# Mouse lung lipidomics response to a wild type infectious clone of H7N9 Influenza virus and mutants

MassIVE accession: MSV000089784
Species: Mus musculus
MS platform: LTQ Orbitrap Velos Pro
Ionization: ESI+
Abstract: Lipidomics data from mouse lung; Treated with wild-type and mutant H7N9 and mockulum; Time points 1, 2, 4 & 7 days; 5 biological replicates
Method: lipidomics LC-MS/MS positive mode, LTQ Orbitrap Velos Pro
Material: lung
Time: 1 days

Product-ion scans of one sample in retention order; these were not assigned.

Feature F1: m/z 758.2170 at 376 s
strong (>30%): 149.044 184.072 221.083 225.042 281.049 299.060 341.016 355.068 359.026 415.034

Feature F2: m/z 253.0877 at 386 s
strong (>30%): 211.111 235.141
medium (5-30%): 125.165 175.108 177.173 195.134 197.097 207.214 221.198
weak (<5%): 236.055

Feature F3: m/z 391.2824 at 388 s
strong (>30%): 113.083 148.944 279.114
medium (5-30%): 167.021 261.091 373.287
weak (<5%): 279.767

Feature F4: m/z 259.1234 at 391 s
strong (>30%): 199.084 203.181 227.258 241.201 242.170
medium (5-30%): 175.087 213.159 215.255 218.021 231.039

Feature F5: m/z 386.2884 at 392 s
strong (>30%): 183.098 323.324 327.213 341.241 368.315
medium (5-30%): 109.099 145.013 207.207 309.136 369.272

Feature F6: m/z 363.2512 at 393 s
strong (>30%): 99.077 247.094 345.206
medium (5-30%): 149.007 265.126 289.163 303.129 327.255
weak (<5%): 318.027 346.238

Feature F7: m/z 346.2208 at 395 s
strong (>30%): 113.057 301.126
medium (5-30%): 283.169 300.366 328.263 329.282 346.223
weak (<5%): 288.119 301.972 310.681

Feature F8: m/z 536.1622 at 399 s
strong (>30%): 149.044 281.050 299.060 415.034
medium (5-30%): 167.054 221.083 223.062 341.016 344.975 359.026

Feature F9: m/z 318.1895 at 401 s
strong (>30%): 301.181
medium (5-30%): 113.054 255.230 258.167 273.273 283.199 300.271
weak (<5%): 237.191 276.083 302.096

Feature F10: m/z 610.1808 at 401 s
strong (>30%): 149.044 221.083 281.049 285.008 299.060 355.068
medium (5-30%): 239.093 266.997 400.982 418.992

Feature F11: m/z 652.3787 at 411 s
strong (>30%): 467.427 634.447
medium (5-30%): 635.506
weak (<5%): 341.294 536.543

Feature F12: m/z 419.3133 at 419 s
strong (>30%): 127.077 275.103 293.086
medium (5-30%): 85.112 149.028 301.149 356.250 383.093 401.202 402.178

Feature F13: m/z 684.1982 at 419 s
strong (>30%): 149.044 221.083 225.042 285.008 341.016 359.026
medium (5-30%): 239.094 281.049 299.060 355.068

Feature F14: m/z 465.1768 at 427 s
strong (>30%): 387.212 409.134 433.210
medium (5-30%): 258.986 447.346
weak (<5%): 331.240 377.160 420.439 446.404 448.108

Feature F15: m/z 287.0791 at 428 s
strong (>30%): 177.094 269.254
medium (5-30%): 205.247 227.137 241.213 242.135 245.229 259.278 270.335
weak (<5%): 147.096

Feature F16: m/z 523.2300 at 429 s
strong (>30%): 460.257 463.029 465.215 504.358 505.304
medium (5-30%): 316.982 338.238 383.282 390.329 506.225

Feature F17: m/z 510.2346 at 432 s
strong (>30%): 331.129 387.191 433.151 465.177
medium (5-30%): 369.181 377.090 409.116
weak (<5%): 184.072 321.027 447.167

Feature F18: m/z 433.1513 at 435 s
strong (>30%): 320.972 377.072
medium (5-30%): 215.107 244.945 279.061 322.898 335.196 387.182 388.175 415.389

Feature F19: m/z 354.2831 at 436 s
strong (>30%): 103.031 175.091 337.220
medium (5-30%): 309.175 336.257
weak (<5%): 163.095 266.976 291.136 294.079 319.288

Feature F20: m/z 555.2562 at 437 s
strong (>30%): 497.319
medium (5-30%): 481.423 492.301 495.315 498.278 510.355 519.107 537.290 538.262 546.907

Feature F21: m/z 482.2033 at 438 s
strong (>30%): 464.245 465.181
medium (5-30%): 419.257 437.298 447.338
weak (<5%): 401.156 422.214 423.448 424.378 466.080

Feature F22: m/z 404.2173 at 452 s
strong (>30%): 341.216 359.368 386.306 387.286
medium (5-30%): 195.186 202.246 203.144 319.172 323.222 369.316

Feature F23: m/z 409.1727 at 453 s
strong (>30%): 331.148 377.115 391.260
medium (5-30%): 346.128 349.313 353.124 364.330 373.339 390.452 392.119

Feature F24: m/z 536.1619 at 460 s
strong (>30%): 149.044 281.050 299.060 415.034
medium (5-30%): 167.054 221.083 223.062 341.016 344.974 359.027

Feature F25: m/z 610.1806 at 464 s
strong (>30%): 285.008 355.068
medium (5-30%): 149.044 221.083 239.093 281.050 299.060 400.983 415.035 425.324

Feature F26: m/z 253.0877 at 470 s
strong (>30%): 211.024 217.163 235.214
medium (5-30%): 151.137 169.063 193.116 195.086 197.163
weak (<5%): 123.099 179.212

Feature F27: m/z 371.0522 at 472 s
strong (>30%): 195.035
medium (5-30%): 116.967 268.948 285.008 310.995 329.005 355.068 371.052
weak (<5%): 353.042

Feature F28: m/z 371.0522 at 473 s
strong (>30%): 355.116
medium (5-30%): 128.976 147.049 194.998 241.023 259.161 329.017 353.244
weak (<5%): 295.088 311.106

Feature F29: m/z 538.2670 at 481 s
strong (>30%): 505.199 521.178
medium (5-30%): 281.070 283.074 465.261 493.205 520.549
weak (<5%): 282.058 504.546

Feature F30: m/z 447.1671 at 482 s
strong (>30%): 141.125 273.207 289.109 307.238 391.105 431.085
medium (5-30%): 148.977 401.425 429.289 430.292

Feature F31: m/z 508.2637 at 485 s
strong (>30%): 122.049 463.178
medium (5-30%): 387.088 421.318 445.356 453.169 464.123 490.246
weak (<5%): 377.323 411.292

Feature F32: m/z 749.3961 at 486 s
strong (>30%): 185.127
medium (5-30%): 116.070 187.143 230.185 285.227 506.203 520.219 749.395
weak (<5%): 199.143 605.308

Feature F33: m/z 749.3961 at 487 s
strong (>30%): 185.046 565.345 603.362 617.377 674.480
medium (5-30%): 230.179 520.312 563.302 564.523 731.431

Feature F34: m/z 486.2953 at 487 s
strong (>30%): 100.112
medium (5-30%): 331.129 387.191

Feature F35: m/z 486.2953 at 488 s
strong (>30%): 387.143
medium (5-30%): 100.110 315.234 423.307 441.330 468.327 469.312
weak (<5%): 331.128 381.349 405.397

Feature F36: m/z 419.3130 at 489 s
strong (>30%): 127.041 275.109 293.129 401.332
medium (5-30%): 148.995 301.184 356.273 359.249 374.342 383.248

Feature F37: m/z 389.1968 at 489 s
strong (>30%): 333.134
medium (5-30%): 145.049 191.179 209.188 311.220 312.223 329.230 332.132 389.195
weak (<5%): 146.052

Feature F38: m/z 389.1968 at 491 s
strong (>30%): 332.121 333.104
medium (5-30%): 329.218 371.270
weak (<5%): 145.027 311.162 312.227 331.102 333.915 343.969

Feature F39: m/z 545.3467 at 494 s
strong (>30%): 447.305 482.430 527.405 528.446
medium (5-30%): 415.287 460.326 485.344 487.377 500.426 536.553

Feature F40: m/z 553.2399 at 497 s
strong (>30%): 495.174
medium (5-30%): 369.073 455.371 465.324 493.319 497.306 534.474 535.300 536.367 544.747

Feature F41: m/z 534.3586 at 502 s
strong (>30%): 376.173 377.176 432.235 433.238 489.300
medium (5-30%): 375.168 474.867 488.299 534.360
weak (<5%): 431.231

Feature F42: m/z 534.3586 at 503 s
strong (>30%): 489.355
medium (5-30%): 432.287 433.264 488.388

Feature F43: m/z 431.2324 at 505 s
strong (>30%): 98.984 319.108 375.170
medium (5-30%): 208.952 210.949 343.014 361.024
weak (<5%): 320.915 395.291 431.227

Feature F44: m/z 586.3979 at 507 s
strong (>30%): 487.277 568.394 569.575
medium (5-30%): 431.305 465.180 488.189 523.360 526.232 528.284 540.830

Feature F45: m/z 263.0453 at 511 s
strong (>30%): 151.088 245.207
medium (5-30%): 125.029 139.150 163.199 165.089 201.223 203.142 207.114 246.073

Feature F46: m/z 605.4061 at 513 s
strong (>30%): 547.402
medium (5-30%): 546.430
weak (<5%): 265.243 545.299

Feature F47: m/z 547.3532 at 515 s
strong (>30%): 487.406 502.304 515.335 529.356 530.437
medium (5-30%): 362.247 371.272 447.284 448.352 488.425

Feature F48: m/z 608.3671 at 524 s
strong (>30%): 423.270 487.395 510.386 563.290 590.521 591.463
medium (5-30%): 521.307 545.130 550.429 573.339

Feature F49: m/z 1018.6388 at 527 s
strong (>30%): 531.259 532.323
medium (5-30%): 627.297 777.724 820.634 856.727 879.338 982.847 1000.379 1010.156

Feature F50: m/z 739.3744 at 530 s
strong (>30%): 554.464 641.585 654.380 679.451 721.559
medium (5-30%): 531.388 650.982 703.201 709.089 723.271

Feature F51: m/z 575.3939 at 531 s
strong (>30%): 488.247 530.468
medium (5-30%): 432.176 477.284 487.100 512.317 515.237 529.657 557.356 558.339

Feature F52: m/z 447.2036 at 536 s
strong (>30%): 353.205 391.142
medium (5-30%): 141.060 273.236 289.219 297.153 391.869 429.320 431.090
weak (<5%): 307.221

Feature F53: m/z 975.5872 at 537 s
strong (>30%): 375.243 376.229 431.294 432.313 487.315 488.341 489.333
medium (5-30%): 320.072 377.281 433.328

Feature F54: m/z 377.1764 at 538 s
strong (>30%): 320.111 321.113 377.177
medium (5-30%): 263.045 264.048 265.050
weak (<5%): 117.009 119.084 319.108

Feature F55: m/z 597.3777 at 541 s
strong (>30%): 541.198 552.402 579.389 580.297
medium (5-30%): 398.352 457.288 491.334 515.029 537.365 571.324

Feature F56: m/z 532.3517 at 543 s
strong (>30%): 375.170 431.232
medium (5-30%): 487.294 532.351
weak (<5%): 319.107

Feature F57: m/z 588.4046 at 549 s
strong (>30%): 489.288 507.537 525.442 531.395 543.368 570.355 571.470
medium (5-30%): 490.157 544.174 547.380

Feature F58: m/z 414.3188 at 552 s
strong (>30%): 211.257 369.214 397.333
medium (5-30%): 145.036 193.205 235.160 337.279 351.271 355.299 396.221

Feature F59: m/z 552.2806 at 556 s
strong (>30%): 395.099 451.162
medium (5-30%): 331.129 387.191 433.151
weak (<5%): 377.089

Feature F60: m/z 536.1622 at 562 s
strong (>30%): 149.044 281.049 299.060 415.034
medium (5-30%): 221.082 341.014 344.974 359.027 377.176 378.179

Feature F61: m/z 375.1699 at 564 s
strong (>30%): 263.045 319.108 375.170

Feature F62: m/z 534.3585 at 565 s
strong (>30%): 376.173 377.176 432.236 433.238 489.301
medium (5-30%): 263.037 375.171 488.301 534.359
weak (<5%): 418.291

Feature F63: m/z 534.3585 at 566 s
strong (>30%): 488.357 489.308
medium (5-30%): 432.275 433.248
weak (<5%): 431.222 487.421 490.148

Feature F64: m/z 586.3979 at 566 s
strong (>30%): 487.237
medium (5-30%): 431.262 505.420 523.426 526.378 541.461 545.245 568.379 569.456
weak (<5%): 550.400

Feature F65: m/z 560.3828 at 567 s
strong (>30%): 487.384 515.431 542.459 543.390
medium (5-30%): 184.046 435.454 461.355 497.387 500.420 504.208

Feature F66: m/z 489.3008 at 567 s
strong (>30%): 376.173 377.176
medium (5-30%): 320.111 321.114 375.167 433.240
weak (<5%): 319.109 432.237

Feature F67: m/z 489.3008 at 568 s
strong (>30%): 433.236
medium (5-30%): 376.171 377.179 432.255
weak (<5%): 431.303 434.122

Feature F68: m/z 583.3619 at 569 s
strong (>30%): 426.114 481.172 482.175
medium (5-30%): 184.072 425.109
weak (<5%): 136.948 463.495 523.146 523.969 543.278

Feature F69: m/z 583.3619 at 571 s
strong (>30%): 481.181 482.190
medium (5-30%): 525.246 527.310 538.406 565.321
weak (<5%): 520.427 523.760 526.302 566.456

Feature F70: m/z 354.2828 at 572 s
strong (>30%): 103.050 175.038 337.204
medium (5-30%): 336.407
weak (<5%): 267.008 309.235

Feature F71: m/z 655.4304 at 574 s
strong (>30%): 461.348 470.552 545.389 599.404 637.451
medium (5-30%): 341.276 483.475 592.376 597.293 638.451

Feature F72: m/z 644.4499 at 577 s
strong (>30%): 464.313 585.169 600.325 626.335 627.285
medium (5-30%): 465.380 487.245 581.455 601.320 609.432

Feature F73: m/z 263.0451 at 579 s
strong (>30%): 245.282
medium (5-30%): 109.123 123.088 149.112 175.155 183.069 203.174 205.071 221.068 246.188

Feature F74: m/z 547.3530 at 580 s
strong (>30%): 487.327 502.283 529.326 530.387
medium (5-30%): 362.352 405.373 442.344 488.380 515.149 538.678

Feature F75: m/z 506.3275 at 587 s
strong (>30%): 376.173 377.176 433.239 461.218 489.301
medium (5-30%): 375.163 432.236
weak (<5%): 100.112 353.184 431.216

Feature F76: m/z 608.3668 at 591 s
strong (>30%): 423.436 503.076 510.538 549.283 563.587 590.377 591.383
medium (5-30%): 266.314 545.621 548.418

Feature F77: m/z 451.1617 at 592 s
strong (>30%): 331.129 377.089 387.191 395.100 433.151
medium (5-30%): 165.030 339.036 349.095 350.099 451.160

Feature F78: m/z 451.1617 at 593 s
strong (>30%): 387.173 395.093 433.287
medium (5-30%): 366.187 405.207 406.186 415.316
weak (<5%): 353.335 377.166 434.291

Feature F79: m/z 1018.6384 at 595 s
strong (>30%): 531.271 532.259 856.543 878.420 933.667
medium (5-30%): 857.605 898.691 931.624 932.450 1000.686

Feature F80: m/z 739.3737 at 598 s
strong (>30%): 253.199 545.344 554.480 594.495 618.373 641.571 703.337 721.093 722.104 722.714

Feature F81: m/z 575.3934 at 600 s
strong (>30%): 488.336 530.470 557.499
medium (5-30%): 432.257 477.456 487.251 515.396 516.452 519.188 558.411

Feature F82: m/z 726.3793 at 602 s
strong (>30%): 364.385 628.545 668.364 690.501 708.540
medium (5-30%): 531.286 666.355 667.520 688.399 724.491

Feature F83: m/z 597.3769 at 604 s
strong (>30%): 541.412 552.058 579.393 580.187
medium (5-30%): 454.439 465.409 523.393 534.406 539.213 565.474

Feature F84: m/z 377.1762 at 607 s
strong (>30%): 264.048 265.051 320.111 321.113 377.176
medium (5-30%): 263.045
weak (<5%): 117.009 319.109

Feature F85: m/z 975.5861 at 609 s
strong (>30%): 375.215 376.167 431.265 432.305 487.409 488.468 489.323
medium (5-30%): 319.203 377.210 433.268

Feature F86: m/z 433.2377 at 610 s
strong (>30%): 376.178 377.198
medium (5-30%): 320.957 322.904
weak (<5%): 275.114 375.259 415.408 416.285

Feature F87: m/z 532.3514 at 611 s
strong (>30%): 375.169 376.173 432.236 488.297
medium (5-30%): 431.233
weak (<5%): 320.112 487.294

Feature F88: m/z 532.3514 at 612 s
strong (>30%): 487.395 488.375
medium (5-30%): 431.303 432.293

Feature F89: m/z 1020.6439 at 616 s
strong (>30%): 455.499 532.278 838.734 886.572 900.852 914.641 962.596 1002.601 1003.229 1020.657

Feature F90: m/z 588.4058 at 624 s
strong (>30%): 488.302 489.370 525.455 529.385 531.384 543.301 553.474 570.374 571.425
medium (5-30%): 547.287

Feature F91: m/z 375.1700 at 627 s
strong (>30%): 263.045 319.108 375.170

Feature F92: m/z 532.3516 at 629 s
strong (>30%): 375.170 431.232
medium (5-30%): 487.294
weak (<5%): 319.107 532.351

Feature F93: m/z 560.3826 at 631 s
strong (>30%): 487.210 497.343 515.323 542.321 543.408
medium (5-30%): 475.021 493.705 500.394 504.267 528.344

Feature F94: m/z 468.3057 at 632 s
strong (>30%): 184.041 450.303
medium (5-30%): 423.349 451.349

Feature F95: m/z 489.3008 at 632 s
strong (>30%): 376.173 377.176
medium (5-30%): 319.107 320.111 321.115 375.169 432.242 433.238
weak (<5%): 192.955 413.179

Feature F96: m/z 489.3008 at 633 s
strong (>30%): 433.195
medium (5-30%): 376.164 377.174 431.231 432.280 433.936
weak (<5%): 375.234 471.191 472.220

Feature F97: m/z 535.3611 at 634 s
strong (>30%): 376.173 377.176 378.178 434.240
medium (5-30%): 184.071 317.181 320.113 321.113 322.116 433.239

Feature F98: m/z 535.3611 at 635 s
strong (>30%): 490.339
medium (5-30%): 433.258 434.260 489.328 517.452 519.271
weak (<5%): 281.076 432.377 475.188 518.457

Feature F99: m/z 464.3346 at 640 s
strong (>30%): 447.156 464.334
medium (5-30%): 217.101 243.164 387.212 401.225 408.205 419.290 433.168 446.381

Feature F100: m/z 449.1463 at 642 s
strong (>30%): 313.250 393.091
medium (5-30%): 242.951 404.197 417.136 431.247
weak (<5%): 285.156 337.067 403.268 433.064

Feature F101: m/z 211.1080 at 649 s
strong (>30%): 193.093
medium (5-30%): 99.047 136.982 141.108 151.109 155.045 165.096 169.074 183.132 194.009

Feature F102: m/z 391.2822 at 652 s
strong (>30%): 113.080 148.997 279.150
medium (5-30%): 71.098 167.008 261.009 373.292
weak (<5%): 280.004 328.153 346.297

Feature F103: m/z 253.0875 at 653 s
strong (>30%): 211.044 235.208
medium (5-30%): 169.036 177.092 179.081 193.076 195.097 197.177 207.177 217.205

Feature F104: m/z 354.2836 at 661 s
strong (>30%): 103.047 175.053 337.197
medium (5-30%): 266.953 309.202 336.298

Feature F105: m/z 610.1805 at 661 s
strong (>30%): 355.068
medium (5-30%): 149.044 221.083 239.093 281.049 285.008 299.060 400.982 415.034 425.323

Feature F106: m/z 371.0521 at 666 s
strong (>30%): 195.035
medium (5-30%): 116.967 268.948 285.008 310.995 329.006 355.068 371.052
weak (<5%): 159.014 353.042

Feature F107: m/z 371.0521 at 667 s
strong (>30%): 259.140 328.979 355.037
medium (5-30%): 128.926 146.989 241.041 268.203 311.069 353.135 354.431

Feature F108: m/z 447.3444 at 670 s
strong (>30%): 141.110 289.074 307.174 431.135
medium (5-30%): 99.076 384.259 389.288 402.378 429.299 430.248

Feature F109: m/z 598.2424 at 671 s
strong (>30%): 449.143 494.213
medium (5-30%): 553.214
weak (<5%): 413.369 497.253 535.401 580.478

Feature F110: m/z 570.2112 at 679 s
strong (>30%): 385.301 552.316 553.436
medium (5-30%): 311.378 449.290 465.300 483.291 489.422 507.490 525.348

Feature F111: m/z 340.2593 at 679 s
strong (>30%): 155.142 324.985
medium (5-30%): 94.003 95.085 96.088 128.953 135.115 148.002 297.958 322.280

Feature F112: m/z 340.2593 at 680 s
strong (>30%): 322.265 323.232
medium (5-30%): 155.181 193.020 265.179 266.269 280.104 281.281 295.186 325.028

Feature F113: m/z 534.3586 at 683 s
strong (>30%): 376.173 377.176 432.236 433.238 489.301
medium (5-30%): 195.002 375.171 488.297 534.357
weak (<5%): 474.869

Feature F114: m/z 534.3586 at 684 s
strong (>30%): 489.351
medium (5-30%): 432.274 433.286 488.407 516.458 517.403
weak (<5%): 442.243

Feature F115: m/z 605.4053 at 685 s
strong (>30%): 547.373
medium (5-30%): 265.245 267.242 542.314 546.483 559.891 560.537
weak (<5%): 486.041 587.184 588.524

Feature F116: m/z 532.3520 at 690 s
strong (>30%): 375.170 431.232
medium (5-30%): 487.295
weak (<5%): 319.108 532.352

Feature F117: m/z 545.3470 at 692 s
strong (>30%): 500.452 527.437
medium (5-30%): 216.174 288.255 384.206 446.217 447.439 457.099 484.543 485.447

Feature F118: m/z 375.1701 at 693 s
strong (>30%): 263.045 319.108 375.170
